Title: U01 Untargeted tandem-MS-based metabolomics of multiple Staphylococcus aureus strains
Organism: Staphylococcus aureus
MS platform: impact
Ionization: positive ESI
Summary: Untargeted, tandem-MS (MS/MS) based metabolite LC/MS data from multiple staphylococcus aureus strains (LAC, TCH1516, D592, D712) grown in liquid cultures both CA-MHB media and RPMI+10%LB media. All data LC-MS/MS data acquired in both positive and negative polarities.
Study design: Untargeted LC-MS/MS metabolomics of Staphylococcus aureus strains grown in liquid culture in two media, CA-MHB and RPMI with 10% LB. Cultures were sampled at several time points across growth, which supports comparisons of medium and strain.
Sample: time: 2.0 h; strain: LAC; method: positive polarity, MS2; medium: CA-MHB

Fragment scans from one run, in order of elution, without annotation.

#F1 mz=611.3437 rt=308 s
peak_mz | rel. int.
584.3221 | 7
583.3197 | 20
472.2886 | 7
455.2623 | 18
427.2664 | 9
395.2615 | 14
355.1591 | 7
342.1775 | 21
296.1935 | 26
246.1148 | 13
245.1111 | 100
217.1313 | 10
209.0901 | 6
201.1206 | 7
197.1250 | 36
195.1100 | 6
169.1317 | 17
120.0779 | 9

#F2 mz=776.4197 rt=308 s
peak_mz | rel. int.
726.4158 | 8
725.4138 | 17
707.4041 | 10
626.3436 | 8
584.3210 | 13
583.3188 | 30
496.3079 | 6
472.2878 | 7
455.2600 | 14
427.2645 | 6
395.2611 | 6
342.1766 | 8
331.1569 | 11
296.1942 | 16
246.1126 | 13
245.1102 | 100
230.1111 | 20
197.1260 | 9

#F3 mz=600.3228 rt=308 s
peak_mz | rel. int.
583.3173 | 63
365.2147 | 93
342.1726 | 53
337.2209 | 89
329.1784 | 91
312.1505 | 68
263.1385 | 69
252.1301 | 52
245.1181 | 99
235.1398 | 52
229.1503 | 54
217.1294 | 100
212.1007 | 67
199.1032 | 74
183.1467 | 60
171.1111 | 58
155.0788 | 70
136.0729 | 65

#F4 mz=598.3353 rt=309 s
peak_mz | rel. int.
583.3182 | 44
455.2617 | 53
365.2157 | 62
344.1778 | 49
342.1762 | 50
337.2177 | 95
329.1809 | 83
245.1167 | 100
229.1524 | 58
217.1272 | 55
212.0986 | 43
197.1243 | 39
183.1458 | 80
171.1062 | 36
169.1302 | 43
155.0796 | 45
136.0724 | 81
120.0774 | 38

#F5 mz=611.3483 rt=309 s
peak_mz | rel. int.
584.3236 | 7
583.3140 | 20
555.3170 | 7
492.3148 | 8
472.2879 | 7
455.2659 | 15
427.2658 | 7
395.2609 | 11
342.1794 | 17
296.1924 | 23
246.1155 | 13
245.1106 | 100
227.0994 | 7
217.1305 | 11
209.0906 | 6
197.1262 | 29
169.1304 | 12
120.0776 | 9

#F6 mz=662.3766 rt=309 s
peak_mz | rel. int.
583.3175 | 23
496.3047 | 20
472.2866 | 8
455.2589 | 13
397.2376 | 18
342.1759 | 10
298.1715 | 14
297.1868 | 9
296.1918 | 7
246.1117 | 14
245.1100 | 100
244.1267 | 11
229.1503 | 27
227.0978 | 7
199.1047 | 7
197.1240 | 9
185.1641 | 7
169.1292 | 7

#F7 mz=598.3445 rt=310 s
peak_mz | rel. int.
583.3187 | 51
512.2766 | 42
365.2102 | 43
344.1767 | 39
342.1786 | 41
337.2190 | 70
329.1811 | 65
263.1379 | 35
245.1136 | 100
235.1389 | 39
229.1537 | 32
227.1000 | 38
217.1307 | 39
213.0858 | 29
183.1447 | 64
155.0798 | 52
136.0725 | 51
120.0779 | 33

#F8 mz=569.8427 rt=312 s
peak_mz | rel. int.
472.2861 | 36
455.2614 | 45
427.2721 | 23
358.2035 | 24
342.1806 | 66
311.2093 | 24
310.2082 | 25
245.1127 | 100
244.1253 | 84
229.1517 | 54
227.0970 | 42
217.1301 | 37
213.1557 | 33
211.1412 | 70
185.1626 | 73
183.1476 | 46
147.0754 | 28
120.0773 | 33

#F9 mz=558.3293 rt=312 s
peak_mz | rel. int.
480.2340 | 37
479.2366 | 66
468.2438 | 30
451.2425 | 36
382.1868 | 37
229.1516 | 100
226.1172 | 84
217.1303 | 67
211.1395 | 59
200.1347 | 35
199.1425 | 32
198.1252 | 33
183.1478 | 94
171.1472 | 63
155.0804 | 30
126.0531 | 36
116.0674 | 66
110.0683 | 52

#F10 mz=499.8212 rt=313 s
peak_mz | rel. int.
461.2858 | 16
383.2292 | 23
348.2000 | 12
261.1248 | 18
251.1470 | 25
245.1260 | 21
230.1534 | 17
229.1524 | 100
223.1531 | 24
217.1318 | 37
213.1573 | 12
211.1434 | 21
185.1644 | 33
183.1497 | 25
155.0792 | 26
136.0741 | 30
110.0692 | 15
86.0934 | 12

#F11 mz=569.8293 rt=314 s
peak_mz | rel. int.
555.3311 | 26
472.2870 | 25
456.2691 | 21
455.2639 | 55
427.2711 | 37
358.1957 | 27
342.1783 | 54
245.1170 | 100
229.1514 | 33
227.1027 | 41
217.1321 | 29
213.1583 | 49
199.1078 | 33
195.1105 | 20
185.1635 | 38
183.1474 | 21
171.1476 | 20
120.0795 | 43

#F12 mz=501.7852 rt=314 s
peak_mz | rel. int.
399.2037 | 14
383.2258 | 33
286.1725 | 26
261.1215 | 24
245.1266 | 32
233.1259 | 13
230.1572 | 19
229.1530 | 100
218.1347 | 12
217.1321 | 52
213.1584 | 20
211.1429 | 10
185.1638 | 47
183.1478 | 17
155.0800 | 36
136.0735 | 36
127.0842 | 10
86.0939 | 11

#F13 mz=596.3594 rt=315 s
peak_mz | rel. int.
555.3362 | 8
554.3323 | 23
442.2479 | 10
441.2506 | 17
413.2541 | 5
344.1916 | 10
342.1778 | 13
245.1284 | 26
244.1268 | 100
229.1530 | 12
227.1013 | 9
211.1448 | 8
197.1266 | 8
183.1470 | 7
169.1315 | 5
147.0716 | 19
120.0777 | 5
116.0664 | 5

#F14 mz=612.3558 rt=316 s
peak_mz | rel. int.
584.3269 | 22
583.3232 | 80
472.2916 | 18
455.2642 | 43
427.2699 | 21
358.2108 | 15
345.1819 | 15
344.1807 | 71
342.1804 | 48
245.1245 | 36
229.1169 | 29
227.1015 | 65
217.1323 | 25
199.1423 | 100
199.1065 | 53
195.1113 | 15
171.1474 | 75
120.0790 | 16

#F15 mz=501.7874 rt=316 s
peak_mz | rel. int.
399.1998 | 7
384.2346 | 7
383.2276 | 29
376.2237 | 7
358.2048 | 7
286.1738 | 15
261.1214 | 14
245.1253 | 30
233.1245 | 12
230.1540 | 15
229.1537 | 100
217.1313 | 54
213.1567 | 19
185.1636 | 35
183.1463 | 10
155.0788 | 32
136.0736 | 37
120.0788 | 10

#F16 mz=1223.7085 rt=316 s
peak_mz | rel. int.
1223.7063 | 100
1025.5704 | 7
928.5072 | 11
927.5016 | 39
926.4990 | 76
882.5344 | 7
881.5344 | 27
880.5302 | 49
753.4705 | 8
752.4707 | 16
682.3901 | 7
584.3273 | 11
583.3238 | 32
472.2386 | 11
455.2664 | 10
454.2258 | 5
344.1792 | 9
342.1796 | 9

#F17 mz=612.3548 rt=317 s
peak_mz | rel. int.
584.3317 | 19
583.3269 | 64
555.3344 | 16
472.2952 | 19
455.2679 | 43
427.2705 | 15
345.1847 | 16
344.1819 | 65
342.1841 | 38
245.1270 | 31
229.1193 | 27
227.1022 | 59
217.1335 | 20
200.1464 | 13
199.1436 | 100
199.1075 | 44
195.1127 | 14
171.1493 | 69

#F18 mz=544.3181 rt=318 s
peak_mz | rel. int.
454.1909 | 38
392.2272 | 30
348.2023 | 54
279.1417 | 29
251.1520 | 34
245.1251 | 33
233.1278 | 24
229.1533 | 89
217.1343 | 48
211.1064 | 61
201.1232 | 42
183.1489 | 57
173.1282 | 44
155.0803 | 100
127.0847 | 84
120.0780 | 39
116.0700 | 73
110.0681 | 50

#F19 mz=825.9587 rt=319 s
peak_mz | rel. int.
726.4239 | 16
725.4181 | 41
708.4088 | 12
707.4086 | 19
626.3478 | 17
584.3267 | 15
583.3227 | 50
455.2631 | 13
395.2648 | 15
345.1822 | 22
344.1804 | 100
331.1606 | 15
296.1958 | 21
230.1122 | 22
229.1179 | 12
227.1009 | 33
199.1070 | 20
197.1264 | 15

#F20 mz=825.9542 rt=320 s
peak_mz | rel. int.
726.4185 | 16
725.4139 | 39
707.4045 | 22
626.3458 | 16
584.3229 | 18
583.3207 | 51
455.2612 | 16
395.2623 | 14
345.1816 | 15
344.1785 | 100
342.1785 | 13
331.1580 | 22
296.1935 | 27
230.1111 | 30
229.1150 | 13
227.1000 | 40
199.1053 | 22
197.1260 | 17

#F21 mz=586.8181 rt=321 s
peak_mz | rel. int.
584.3192 | 39
583.3206 | 100
472.2902 | 33
455.2614 | 80
427.2647 | 31
392.1786 | 24
342.1793 | 77
245.1165 | 64
229.1526 | 32
227.1008 | 50
217.1314 | 28
211.1414 | 22
199.1053 | 42
195.1084 | 26
183.1445 | 30
171.1470 | 30
166.0827 | 38
120.0774 | 59

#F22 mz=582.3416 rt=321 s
peak_mz | rel. int.
520.3457 | 5
470.2735 | 4
423.2930 | 5
399.1974 | 7
310.2062 | 13
245.1297 | 18
244.1263 | 100
231.1205 | 5
229.1495 | 8
227.0981 | 9
217.1315 | 8
211.1418 | 18
184.1506 | 4
183.1463 | 22
169.1313 | 5
155.0779 | 16
147.0747 | 24
127.0817 | 6

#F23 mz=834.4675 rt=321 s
peak_mz | rel. int.
726.4147 | 12
725.4156 | 41
707.4043 | 23
626.3495 | 20
608.3352 | 8
584.3206 | 13
583.3212 | 35
496.3099 | 11
455.2619 | 12
395.2616 | 13
345.1823 | 18
344.1788 | 100
331.1587 | 24
296.1942 | 19
230.1110 | 38
227.0996 | 34
199.1057 | 17
197.1260 | 13

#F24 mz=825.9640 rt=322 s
peak_mz | rel. int.
726.4188 | 21
725.4155 | 50
708.4064 | 15
707.4055 | 26
626.3490 | 18
584.3254 | 18
583.3232 | 52
455.2653 | 14
395.2651 | 16
345.1819 | 16
344.1796 | 100
331.1594 | 15
296.1970 | 21
230.1126 | 31
229.1160 | 13
227.1022 | 37
199.1076 | 16
197.1287 | 13

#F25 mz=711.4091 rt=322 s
peak_mz | rel. int.
584.3216 | 13
583.3202 | 39
497.3143 | 8
496.3104 | 31
472.2880 | 8
455.2617 | 18
398.2451 | 8
397.2397 | 31
345.1820 | 21
344.1783 | 100
342.1794 | 15
298.1732 | 24
296.1927 | 10
229.1151 | 22
228.1029 | 8
227.1000 | 57
199.1051 | 40
197.1264 | 9

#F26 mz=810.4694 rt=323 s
peak_mz | rel. int.
638.3441 | 7
409.2409 | 4
361.1917 | 19
360.1887 | 100
308.1934 | 5
264.1393 | 7
263.1366 | 47
229.1524 | 7
200.1372 | 9

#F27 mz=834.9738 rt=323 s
peak_mz | rel. int.
726.4205 | 18
725.4131 | 40
707.4060 | 22
626.3425 | 16
584.3217 | 19
583.3200 | 43
455.2586 | 15
395.2616 | 17
345.1798 | 21
344.1778 | 100
331.1583 | 24
296.1949 | 26
245.1254 | 13
244.1265 | 18
230.1117 | 48
227.1003 | 38
199.1053 | 21
197.1254 | 21

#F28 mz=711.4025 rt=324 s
peak_mz | rel. int.
584.3234 | 12
583.3201 | 38
497.3108 | 9
496.3099 | 29
472.2889 | 8
455.2632 | 19
398.2438 | 8
397.2420 | 35
345.1819 | 18
344.1793 | 100
342.1789 | 17
298.1732 | 29
296.1930 | 10
247.1264 | 10
229.1156 | 25
227.1004 | 62
199.1054 | 43
197.1272 | 10

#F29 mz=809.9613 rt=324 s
peak_mz | rel. int.
638.3480 | 7
409.2409 | 4
361.1917 | 20
360.1890 | 100
308.1924 | 4
264.1397 | 6
263.1362 | 37
200.1364 | 7

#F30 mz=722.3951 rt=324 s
peak_mz | rel. int.
584.3261 | 16
583.3192 | 39
496.3051 | 30
455.2636 | 17
397.2425 | 70
345.1812 | 24
344.1778 | 100
344.1393 | 26
342.1799 | 25
298.1736 | 56
296.1939 | 32
229.1163 | 31
228.1056 | 16
227.1013 | 73
199.1045 | 60
197.1266 | 22
171.1102 | 25
169.1307 | 21

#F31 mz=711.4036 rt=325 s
peak_mz | rel. int.
584.3228 | 13
583.3193 | 35
497.3143 | 10
496.3069 | 29
455.2611 | 19
398.2414 | 9
397.2416 | 29
345.1806 | 23
344.1782 | 100
342.1778 | 16
298.1753 | 25
296.1944 | 14
247.1267 | 13
245.1243 | 10
229.1533 | 12
229.1170 | 29
227.1009 | 62
199.1054 | 45

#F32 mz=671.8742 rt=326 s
peak_mz | rel. int.
584.3248 | 25
583.3218 | 42
455.2616 | 21
395.2626 | 36
345.1788 | 15
344.1800 | 100
342.1768 | 26
297.1992 | 16
296.1941 | 83
245.1268 | 18
229.1528 | 28
229.1198 | 24
227.1002 | 65
199.1052 | 36
198.1284 | 15
197.1283 | 96
170.1341 | 18
169.1314 | 66

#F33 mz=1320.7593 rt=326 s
peak_mz | rel. int.
1320.7603 | 100
1026.5623 | 4
1025.5526 | 4
978.5843 | 12
977.5883 | 15
928.5029 | 5
927.4951 | 19
926.4988 | 41
850.5207 | 6
849.5400 | 4
736.4287 | 4
584.3253 | 6
583.3182 | 15
492.3177 | 5
455.2599 | 6
395.2618 | 7
342.1884 | 4
296.1964 | 8

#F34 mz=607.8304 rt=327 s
peak_mz | rel. int.
365.2165 | 38
344.1777 | 100
343.1956 | 22
337.2189 | 66
263.1346 | 22
252.1305 | 22
245.1238 | 23
240.1673 | 25
235.1419 | 30
229.1496 | 53
217.1327 | 34
213.0844 | 76
211.1399 | 20
188.0698 | 26
185.0881 | 37
183.1452 | 22
155.0759 | 28
136.0742 | 39

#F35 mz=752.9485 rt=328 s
peak_mz | rel. int.
638.3510 | 8
622.0184 | 7
459.2568 | 4
383.2215 | 5
376.2159 | 4
361.1911 | 25
360.1884 | 100
344.1754 | 6
264.1368 | 10
263.1356 | 48
245.1060 | 4
229.1493 | 21
217.1320 | 6
215.1381 | 6
211.1395 | 6
197.1277 | 4
169.1291 | 5
126.0508 | 6

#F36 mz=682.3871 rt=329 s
peak_mz | rel. int.
653.3667 | 14
638.3535 | 11
537.3003 | 13
453.2429 | 31
361.1899 | 13
360.1908 | 100
340.1610 | 37
296.1957 | 13
264.1388 | 21
263.1374 | 83
229.1539 | 26
227.0989 | 16
226.1174 | 22
211.1427 | 10
197.1270 | 23
183.1469 | 14
173.1263 | 17
169.1306 | 12

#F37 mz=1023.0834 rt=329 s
peak_mz | rel. int.
654.3619 | 4
653.3618 | 14
638.3484 | 4
453.2447 | 5
361.1936 | 25
360.1901 | 100
263.1369 | 17

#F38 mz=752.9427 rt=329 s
peak_mz | rel. int.
638.3470 | 5
622.0273 | 5
383.2290 | 11
362.1919 | 5
361.1925 | 15
360.1910 | 100
344.1761 | 6
337.2178 | 5
308.1936 | 4
264.1414 | 9
263.1372 | 51
245.1127 | 5
244.1264 | 4
230.1107 | 5
229.1539 | 19
197.1258 | 5
183.1456 | 5
155.0806 | 5

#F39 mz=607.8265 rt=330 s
peak_mz | rel. int.
581.3387 | 23
399.1960 | 20
365.2154 | 67
344.1802 | 89
337.2228 | 100
263.1426 | 23
252.1328 | 42
247.1282 | 28
245.1222 | 39
235.1445 | 20
229.1530 | 39
217.1317 | 59
213.0839 | 50
211.1410 | 28
185.0878 | 23
183.1469 | 51
155.0791 | 64
136.0748 | 49

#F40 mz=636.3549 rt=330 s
peak_mz | rel. int.
584.3298 | 33
583.3267 | 100
472.2928 | 21
455.2648 | 29
427.2704 | 13
342.1801 | 38
326.1748 | 18
292.1653 | 14
265.1522 | 22
245.1274 | 26
229.1544 | 18
227.1005 | 67
217.1320 | 22
199.1066 | 49
195.1104 | 19
171.1470 | 33
166.0846 | 38
120.0786 | 50

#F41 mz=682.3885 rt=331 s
peak_mz | rel. int.
653.3597 | 12
638.3468 | 20
453.2437 | 31
361.1922 | 23
360.1914 | 100
340.1596 | 35
296.1951 | 13
264.1451 | 15
263.1397 | 76
245.1273 | 11
230.1124 | 12
229.1539 | 28
227.0993 | 13
226.1161 | 30
198.1261 | 13
197.1254 | 25
173.1263 | 11
169.1315 | 14

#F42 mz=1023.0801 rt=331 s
peak_mz | rel. int.
654.3620 | 6
653.3592 | 10
635.3522 | 4
459.2563 | 4
453.2451 | 5
361.1940 | 24
360.1899 | 100
263.1374 | 20

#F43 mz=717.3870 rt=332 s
peak_mz | rel. int.
607.3489 | 13
584.3212 | 14
583.3224 | 49
509.2786 | 14
508.2739 | 38
480.2836 | 9
455.2646 | 21
410.2139 | 17
409.2061 | 49
381.2119 | 33
342.1797 | 15
310.1419 | 20
246.1158 | 15
245.1129 | 100
229.1536 | 14
217.1322 | 11
197.1264 | 13
169.1315 | 25

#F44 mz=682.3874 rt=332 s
peak_mz | rel. int.
653.3604 | 15
638.3536 | 10
620.3301 | 13
583.3294 | 12
453.2429 | 17
361.1927 | 21
360.1902 | 100
344.1834 | 13
340.1589 | 36
296.1915 | 11
263.1371 | 66
230.1126 | 10
229.1540 | 16
226.1140 | 21
198.1307 | 9
197.1261 | 19
173.1281 | 16
169.1321 | 11

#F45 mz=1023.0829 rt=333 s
peak_mz | rel. int.
654.3656 | 5
653.3624 | 9
459.2586 | 5
453.2441 | 5
361.1941 | 22
360.1906 | 100
340.1646 | 4
263.1380 | 19

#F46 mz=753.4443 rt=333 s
peak_mz | rel. int.
751.4345 | 8
622.0202 | 15
361.1941 | 21
360.1917 | 100
337.2173 | 7
264.1385 | 6
263.1376 | 47
244.1258 | 9
229.1555 | 29
226.1133 | 7
217.1296 | 6
215.1333 | 6
212.1012 | 7
211.1430 | 8
197.1290 | 12
183.1498 | 7
169.1314 | 8
120.0777 | 7

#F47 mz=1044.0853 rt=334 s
peak_mz | rel. int.
1033.6130 | 4
1032.6151 | 6
865.4822 | 5
829.4361 | 5
828.4339 | 20
827.4315 | 38
638.3479 | 6
584.3248 | 11
583.3224 | 30
472.2908 | 4
455.2657 | 8
373.1705 | 5
355.1599 | 6
342.1804 | 8
246.1146 | 11
245.1120 | 100

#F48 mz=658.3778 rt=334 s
peak_mz | rel. int.
638.3541 | 11
583.3200 | 40
537.3004 | 10
472.2962 | 13
455.2641 | 17
427.2656 | 12
358.2083 | 10
344.1772 | 11
343.1847 | 10
342.1805 | 25
246.1198 | 12
245.1118 | 100
229.1545 | 11
217.1328 | 18
211.1398 | 13
197.1274 | 18
195.1106 | 13
120.0790 | 9

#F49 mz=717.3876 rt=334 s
peak_mz | rel. int.
584.3253 | 20
583.3271 | 55
508.2714 | 26
455.2632 | 20
409.2086 | 33
381.2109 | 29
344.1838 | 27
342.1761 | 32
326.2065 | 35
310.1381 | 26
263.1399 | 21
245.1120 | 100
229.1548 | 68
217.1304 | 28
200.1402 | 22
197.1268 | 21
183.1480 | 27
169.1304 | 30

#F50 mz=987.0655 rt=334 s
peak_mz | rel. int.
828.4293 | 14
827.4304 | 26
751.4360 | 6
638.3560 | 5
584.3246 | 13
583.3234 | 36
555.3262 | 5
472.2909 | 7
455.2658 | 11
373.1701 | 4
356.1494 | 5
355.1596 | 7
342.1807 | 7
246.1154 | 12
245.1121 | 100

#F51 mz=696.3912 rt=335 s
peak_mz | rel. int.
638.3510 | 15
584.3257 | 9
583.3227 | 28
537.3019 | 7
472.2914 | 9
455.2651 | 18
427.2691 | 8
342.1795 | 21
308.1959 | 7
246.1151 | 12
245.1122 | 100
228.1329 | 11
217.1326 | 7
200.1380 | 46
197.1262 | 8
195.1111 | 8
183.1115 | 8
155.1156 | 8

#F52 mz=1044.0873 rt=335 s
peak_mz | rel. int.
1032.6093 | 7
865.4813 | 5
829.4366 | 5
828.4332 | 19
827.4302 | 40
638.3483 | 6
584.3255 | 11
583.3224 | 32
472.2901 | 5
455.2633 | 8
373.1718 | 6
355.1586 | 6
342.1797 | 7
246.1155 | 12
245.1118 | 100

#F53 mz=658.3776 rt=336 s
peak_mz | rel. int.
584.3226 | 9
583.3221 | 43
472.2841 | 12
456.2683 | 12
455.2631 | 27
427.2722 | 15
343.1806 | 10
342.1804 | 28
308.1971 | 14
296.1947 | 9
246.1149 | 11
245.1125 | 100
217.1309 | 17
211.1404 | 13
195.1105 | 12
183.1468 | 14
148.0589 | 9
120.0780 | 15

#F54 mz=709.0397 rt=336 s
peak_mz | rel. int.
638.3464 | 10
634.0029 | 17
633.6598 | 31
633.3275 | 33
632.9979 | 35
600.6465 | 9
583.3184 | 10
344.1763 | 8
245.1126 | 30
229.1539 | 16
228.1349 | 14
211.1396 | 15
201.1401 | 12
200.1374 | 100
183.1485 | 19
183.1111 | 13
155.1151 | 14
141.1027 | 12

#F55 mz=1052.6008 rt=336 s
peak_mz | rel. int.
1032.6113 | 6
942.0132 | 8
941.5153 | 19
941.0144 | 17
865.4778 | 6
829.4390 | 5
828.4319 | 17
827.4294 | 47
584.3244 | 10
583.3243 | 27
455.2638 | 10
373.1688 | 7
355.1587 | 6
342.1808 | 7
246.1157 | 12
245.1115 | 100
228.1307 | 6
200.1370 | 11

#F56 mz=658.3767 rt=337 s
peak_mz | rel. int.
584.3213 | 17
583.3228 | 38
555.3314 | 10
472.2922 | 11
455.2617 | 22
427.2681 | 13
358.2086 | 10
342.1789 | 23
314.1839 | 10
296.1931 | 11
246.1160 | 13
245.1119 | 100
229.1518 | 10
217.1315 | 12
211.1425 | 17
209.0908 | 10
183.1466 | 11
120.0781 | 13

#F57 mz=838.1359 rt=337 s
peak_mz | rel. int.
827.4328 | 12
822.4238 | 13
821.4202 | 29
654.3651 | 8
653.3615 | 17
638.3509 | 12
635.3521 | 6
584.3236 | 14
583.3235 | 31
455.2637 | 12
453.2453 | 16
342.1811 | 11
340.1613 | 15
296.1944 | 6
246.1150 | 12
245.1118 | 100
226.1178 | 8
197.1272 | 6

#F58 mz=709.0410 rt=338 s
peak_mz | rel. int.
634.0003 | 16
633.6704 | 22
633.3326 | 44
632.9974 | 38
583.3302 | 12
454.2242 | 15
245.1115 | 43
229.1538 | 41
228.1310 | 18
212.1044 | 12
211.1408 | 16
210.1018 | 15
201.1407 | 13
200.1384 | 100
199.1033 | 12
183.1491 | 39
183.1126 | 22
155.1177 | 19

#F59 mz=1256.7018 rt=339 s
peak_mz | rel. int.
1032.6100 | 11
926.5025 | 9
829.4373 | 12
828.4348 | 48
827.4291 | 100
654.3661 | 15
653.3618 | 40
636.3462 | 10
635.3515 | 12
584.3264 | 20
583.3235 | 45
455.2636 | 9
453.2431 | 11
373.1709 | 11
355.1604 | 9
340.1609 | 9
246.1148 | 8
245.1117 | 81

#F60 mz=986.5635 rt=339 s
peak_mz | rel. int.
829.4330 | 5
828.4333 | 15
827.4295 | 24
751.4431 | 5
638.3497 | 6
584.3237 | 10
583.3232 | 33
555.3272 | 4
455.2630 | 9
373.1695 | 5
355.1594 | 6
342.1808 | 10
246.1162 | 13
245.1118 | 100
148.0593 | 4

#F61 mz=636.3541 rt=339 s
peak_mz | rel. int.
583.3239 | 63
455.2677 | 29
358.2037 | 22
344.1767 | 100
342.1783 | 49
340.1647 | 42
247.1420 | 47
245.1277 | 53
229.1518 | 40
227.1013 | 64
226.1196 | 28
219.1474 | 56
217.1327 | 59
211.1432 | 50
199.1040 | 72
183.1480 | 64
120.0780 | 27
116.0683 | 23

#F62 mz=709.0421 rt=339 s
peak_mz | rel. int.
638.3610 | 10
633.9966 | 12
633.6656 | 25
633.3281 | 45
633.0001 | 33
454.2258 | 14
344.1864 | 9
245.1113 | 30
229.1542 | 26
228.1328 | 16
211.1453 | 16
210.1040 | 11
201.1404 | 11
201.1236 | 10
200.1367 | 100
183.1458 | 20
183.1119 | 19
155.1164 | 18

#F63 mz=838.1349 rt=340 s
peak_mz | rel. int.
828.4330 | 8
827.4262 | 12
822.4231 | 8
821.4169 | 20
654.3630 | 7
653.3614 | 15
638.3493 | 11
584.3229 | 11
583.3223 | 31
455.2635 | 12
453.2437 | 15
427.2694 | 6
342.1798 | 13
340.1597 | 15
246.1147 | 10
245.1118 | 100
226.1171 | 9
197.1271 | 5

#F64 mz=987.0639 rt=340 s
peak_mz | rel. int.
828.4258 | 12
827.4312 | 24
751.4327 | 8
638.3522 | 5
584.3237 | 13
583.3198 | 32
472.2928 | 7
455.2601 | 11
373.1710 | 4
355.1607 | 9
342.1787 | 9
246.1145 | 11
245.1112 | 100
148.0582 | 4

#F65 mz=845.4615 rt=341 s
peak_mz | rel. int.
843.4005 | 100
827.4411 | 12
653.3619 | 13
638.3462 | 9
635.3468 | 8
584.3268 | 10
583.3231 | 25
472.2954 | 7
455.2691 | 14
453.2496 | 12
342.1855 | 11
340.1604 | 18
296.1979 | 8
246.1179 | 9
245.1111 | 100
229.1535 | 16
227.1068 | 7
226.1180 | 9

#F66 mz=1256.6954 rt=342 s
peak_mz | rel. int.
1032.5902 | 11
829.4185 | 14
828.4238 | 40
827.4255 | 73
654.3370 | 11
653.3535 | 30
636.3411 | 10
635.3472 | 8
584.3214 | 17
583.3286 | 50
455.2640 | 18
453.2381 | 16
373.1696 | 9
355.1572 | 11
342.1775 | 8
340.1519 | 11
246.1138 | 10
245.1098 | 100

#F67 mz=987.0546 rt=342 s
peak_mz | rel. int.
985.5195 | 7
984.4960 | 7
828.4423 | 13
828.3707 | 8
827.4500 | 26
751.3853 | 7
638.3811 | 6
584.3550 | 8
584.2972 | 9
583.3067 | 26
472.2964 | 7
455.2790 | 10
455.2435 | 8
355.1692 | 8
342.1852 | 14
342.1672 | 12
246.1058 | 19
245.1096 | 100

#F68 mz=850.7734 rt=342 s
peak_mz | rel. int.
784.4051 | 28
784.0702 | 26
783.7386 | 21
749.9124 | 25
749.4086 | 20
653.3524 | 14
636.3456 | 11
453.2335 | 15
344.1753 | 15
342.1775 | 13
341.1635 | 11
340.1720 | 27
340.1474 | 30
245.1120 | 100
230.1100 | 14
229.1517 | 33
226.1163 | 28
173.1248 | 20

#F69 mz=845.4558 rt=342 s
peak_mz | rel. int.
843.3951 | 100
827.4119 | 11
653.3550 | 10
638.3477 | 12
584.3193 | 10
583.3149 | 24
455.2602 | 6
453.2385 | 13
425.2469 | 7
344.1733 | 6
342.1722 | 11
340.1580 | 13
246.1139 | 10
245.1104 | 99
230.1115 | 8
229.1538 | 9
227.0990 | 7
226.1152 | 13

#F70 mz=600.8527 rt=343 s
peak_mz | rel. int.
512.2690 | 7
462.2732 | 6
461.2825 | 17
455.2565 | 7
392.2267 | 10
348.1945 | 11
284.1273 | 6
251.1479 | 11
230.1509 | 9
229.1520 | 100
223.1487 | 9
183.1460 | 15
155.0876 | 8
155.0689 | 8
127.0860 | 7
116.0662 | 6
110.0682 | 7
86.0952 | 6

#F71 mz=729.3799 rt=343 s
peak_mz | rel. int.
638.3243 | 29
583.2894 | 55
486.2376 | 20
455.2630 | 28
427.2783 | 21
344.1790 | 100
342.1811 | 43
245.1211 | 21
229.1466 | 27
229.0981 | 26
228.1135 | 24
227.0964 | 51
217.1219 | 24
200.1306 | 68
199.1024 | 39
197.1242 | 21
169.1263 | 21
120.0735 | 25

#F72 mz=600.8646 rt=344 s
peak_mz | rel. int.
461.2802 | 11
434.2692 | 12
399.2150 | 16
384.2171 | 11
383.2159 | 12
348.1834 | 23
286.1667 | 15
245.1131 | 14
233.1151 | 24
230.1567 | 27
229.1474 | 100
223.1508 | 23
211.1431 | 21
185.1600 | 11
183.1514 | 30
155.0734 | 36
111.0658 | 17
110.0650 | 28

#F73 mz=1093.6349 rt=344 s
peak_mz | rel. int.
927.5630 | 27
927.4484 | 21
927.3908 | 23
926.5665 | 43
926.4160 | 41
584.2682 | 10
583.3744 | 22
583.3143 | 19
583.2689 | 23
472.2870 | 12
472.2430 | 9
455.2323 | 11
345.1925 | 21
345.1537 | 21
344.1989 | 100
344.1532 | 87
229.1282 | 10
227.0978 | 31

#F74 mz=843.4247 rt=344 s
peak_mz | rel. int.
827.3929 | 8
653.3568 | 12
653.3118 | 9
638.3627 | 8
638.3129 | 13
584.3190 | 8
583.2950 | 20
455.2412 | 12
453.2198 | 12
425.2382 | 10
344.1645 | 16
342.1717 | 11
340.1566 | 16
246.1047 | 10
245.1110 | 100
229.1478 | 27
217.1182 | 8
211.1324 | 8
